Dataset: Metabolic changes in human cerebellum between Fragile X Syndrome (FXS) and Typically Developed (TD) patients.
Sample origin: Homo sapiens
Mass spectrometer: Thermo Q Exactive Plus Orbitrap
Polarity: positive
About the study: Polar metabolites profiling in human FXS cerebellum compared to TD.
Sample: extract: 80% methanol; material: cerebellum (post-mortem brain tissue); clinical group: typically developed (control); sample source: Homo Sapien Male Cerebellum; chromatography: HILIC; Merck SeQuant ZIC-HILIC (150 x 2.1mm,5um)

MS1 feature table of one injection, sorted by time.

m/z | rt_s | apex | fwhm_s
96.064 | 315 | 3.4e4 | 36
156.158 | 315 | 2.6e4 | 13
372.186 | 316 | 1.4e5 | 28
258.120 | 316 | 1.2e5 | 22
111.021 | 316 | 1.0e5 | 86
157.984 | 316 | 3.8e4 | 12
114.980 | 316 | 3.1e4 | 16
183.149 | 316 | 3.0e4 | 9
136.076 | 316 | 2.8e4 | 17
209.092 | 318 | 2.1e5 | 12
156.042 | 318 | 1.4e5 | 6
370.115 | 318 | 5.2e4 | 16
155.997 | 318 | 4.6e4 | 87
221.074 | 318 | 3.1e4 | 19
126.066 | 318 | 2.8e4 | 15
156.994 | 318 | 2.4e4 | 17
212.083 | 319 | 6.2e4 | 15
450.211 | 319 | 6.2e4 | 9
192.066 | 319 | 5.8e4 | 9
121.072 | 319 | 4.4e4 | 7
576.465 | 319 | 4.1e4 | 16
246.075 | 319 | 3.8e4 | 12
229.048 | 319 | 3.4e4 | 7
113.104 | 319 | 3.2e4 | 23
173.165 | 319 | 3.1e4 | 20
297.242 | 319 | 2.9e4 | 16
173.128 | 320 | 2.0e5 | 12
319.116 | 320 | 1.8e5 | 10
174.076 | 320 | 1.5e5 | 15
246.145 | 320 | 1.0e5 | 15
358.233 | 320 | 6.0e4 | 63
370.233 | 320 | 5.6e4 | 28
271.072 | 320 | 4.6e4 | 29
136.112 | 320 | 3.5e4 | 16
156.007 | 320 | 3.3e4 | 12
93.041 | 320 | 3.0e4 | 15
154.086 | 320 | 3.0e4 | 12
380.336 | 320 | 2.8e4 | 10
98.985 | 320 | 2.2e4 | 10
185.048 | 322 | 1.1e5 | 13
205.119 | 322 | 1.0e5 | 23
176.066 | 322 | 1.0e5 | 13
321.111 | 322 | 6.3e4 | 12
87.094 | 322 | 4.0e4 | 9
269.124 | 322 | 3.4e4 | 7
502.410 | 322 | 3.3e4 | 7
343.189 | 322 | 2.7e4 | 6
255.155 | 322 | 2.4e4 | 7
341.098 | 323 | 1.2e5 | 12
246.108 | 323 | 1.2e5 | 17
221.092 | 323 | 6.8e4 | 12
193.095 | 323 | 6.3e4 | 10
343.093 | 323 | 5.7e4 | 10
156.077 | 323 | 4.1e4 | 49
259.103 | 323 | 3.9e4 | 9
316.212 | 323 | 3.9e4 | 7
110.060 | 323 | 3.6e4 | 31
300.195 | 323 | 3.5e4 | 13
468.389 | 323 | 3.3e4 | 19
622.442 | 323 | 2.1e4 | 7
308.279 | 323 | 2.0e4 | 12
107.967 | 325 | 3.7e4 | 13
243.170 | 325 | 3.2e4 | 13
154.134 | 325 | 3.0e4 | 23
234.185 | 325 | 2.9e4 | 25
103.087 | 325 | 2.9e4 | 19
400.305 | 325 | 2.4e4 | 20
144.065 | 325 | 2.0e4 | 13
709.489 | 326 | 5.1e4 | 23
174.112 | 326 | 3.3e4 | 15
156.102 | 326 | 2.7e4 | 10
150.027 | 326 | 2.6e4 | 19
290.269 | 326 | 2.4e4 | 10
85.029 | 328 | 1.1e5 | 6
124.087 | 328 | 5.6e4 | 25
74.099 | 328 | 5.5e4 | 7
150.091 | 328 | 3.2e4 | 10
143.082 | 328 | 3.1e4 | 19
117.066 | 328 | 3.0e4 | 20
201.976 | 328 | 2.9e4 | 9
125.082 | 328 | 2.9e4 | 15
182.009 | 328 | 2.5e4 | 20
115.095 | 328 | 2.1e4 | 13
76.076 | 329 | 1.9e5 | 15
239.102 | 329 | 4.4e4 | 12
167.107 | 329 | 3.0e4 | 29
138.055 | 329 | 2.9e4 | 15
193.122 | 329 | 2.4e4 | 15
74.100 | 329 | 2.3e4 | 15
128.144 | 329 | 2.3e4 | 16
229.235 | 329 | 2.1e4 | 13
212.091 | 331 | 2.0e5 | 13
162.076 | 331 | 1.5e5 | 13
144.927 | 331 | 5.3e4 | 17
228.123 | 331 | 3.7e4 | 93
180.102 | 331 | 2.6e4 | 12
151.087 | 331 | 2.3e4 | 16
245.149 | 331 | 2.1e4 | 10
227.114 | 332 | 1.5e5 | 20
212.087 | 332 | 8.1e4 | 36
157.170 | 332 | 4.7e4 | 60
126.128 | 332 | 3.6e4 | 23
155.118 | 332 | 3.6e4 | 48
200.049 | 332 | 3.1e4 | 10
97.040 | 332 | 2.5e4 | 19
344.227 | 332 | 2.5e4 | 9
85.029 | 334 | 2.1e5 | 10
98.097 | 334 | 1.6e5 | 99
202.071 | 334 | 7.8e4 | 13
123.079 | 334 | 3.5e4 | 100
159.986 | 334 | 3.3e4 | 16
168.150 | 334 | 3.0e4 | 29
264.085 | 334 | 2.8e4 | 77
264.155 | 335 | 2.1e5 | 15
314.146 | 335 | 2.0e5 | 16
184.061 | 335 | 1.4e5 | 12
205.120 | 335 | 1.1e5 | 9
112.051 | 335 | 1.0e5 | 12
145.050 | 335 | 5.4e4 | 12
210.087 | 335 | 4.4e4 | 10
302.218 | 335 | 4.1e4 | 20
183.149 | 335 | 3.4e4 | 76
278.248 | 335 | 2.2e4 | 13
166.098 | 335 | 1.9e4 | 9
130.086 | 336 | 1.9e5 | 19
84.045 | 336 | 7.0e4 | 20
132.109 | 336 | 5.5e4 | 10
134.081 | 336 | 4.8e4 | 20
89.073 | 336 | 3.6e4 | 23
126.091 | 336 | 3.1e4 | 15
268.140 | 336 | 2.7e4 | 7
156.988 | 336 | 2.5e4 | 16
257.053 | 338 | 9.9e4 | 13
190.107 | 338 | 9.1e4 | 93
133.099 | 338 | 7.3e4 | 9
74.095 | 338 | 6.0e4 | 32
132.119 | 338 | 3.1e4 | 25
107.061 | 338 | 2.7e4 | 15
275.124 | 339 | 2.0e5 | 13
390.162 | 339 | 1.9e5 | 15
132.097 | 339 | 1.6e5 | 12
357.188 | 339 | 7.9e4 | 17
205.121 | 339 | 7.1e4 | 4
257.113 | 339 | 6.9e4 | 15
117.139 | 339 | 4.2e4 | 79
186.222 | 339 | 3.0e4 | 20
536.165 | 339 | 2.8e4 | 66
106.087 | 341 | 2.1e5 | 15
239.106 | 341 | 2.1e5 | 12
132.107 | 341 | 1.2e5 | 9
118.081 | 341 | 1.2e5 | 12
134.106 | 341 | 8.2e4 | 12
502.157 | 341 | 6.2e4 | 15
277.061 | 341 | 5.0e4 | 10
360.179 | 341 | 4.4e4 | 12
332.096 | 341 | 3.9e4 | 6
89.060 | 341 | 3.6e4 | 87
270.085 | 341 | 3.2e4 | 6
211.108 | 341 | 2.5e4 | 15
133.101 | 342 | 6.0e4 | 19
122.086 | 342 | 4.4e4 | 22
337.072 | 342 | 4.1e4 | 6
199.011 | 342 | 3.6e4 | 23
120.102 | 342 | 3.4e4 | 10
95.086 | 342 | 3.4e4 | 67
200.201 | 342 | 2.9e4 | 42
195.088 | 342 | 2.4e4 | 15
150.051 | 344 | 9.7e4 | 7
194.022 | 344 | 9.4e4 | 12
164.092 | 344 | 4.0e4 | 54
127.073 | 344 | 3.7e4 | 33
140.069 | 344 | 3.6e4 | 16
172.147 | 344 | 3.5e4 | 9
156.102 | 344 | 3.4e4 | 45
152.107 | 344 | 3.3e4 | 54
156.042 | 345 | 7.0e4 | 12
386.159 | 345 | 6.8e4 | 13
237.164 | 345 | 5.2e4 | 34
231.097 | 345 | 4.5e4 | 17
297.242 | 345 | 2.7e4 | 60
155.107 | 345 | 2.6e4 | 47
87.027 | 347 | 1.4e5 | 9
328.160 | 347 | 1.3e5 | 16
252.049 | 347 | 1.1e5 | 26
243.053 | 347 | 1.0e5 | 10
248.124 | 347 | 9.6e4 | 13
118.079 | 347 | 9.1e4 | 12
203.015 | 347 | 8.9e4 | 12
377.011 | 347 | 8.2e4 | 10
355.029 | 347 | 7.4e4 | 7
144.081 | 347 | 7.3e4 | 15
193.968 | 347 | 5.3e4 | 13
186.197 | 347 | 5.0e4 | 48
134.031 | 347 | 4.5e4 | 10
489.360 | 347 | 4.4e4 | 55
205.010 | 347 | 4.3e4 | 7
118.075 | 347 | 4.0e4 | 13
430.389 | 347 | 3.5e4 | 61
285.200 | 347 | 3.2e4 | 64
423.182 | 347 | 3.0e4 | 12
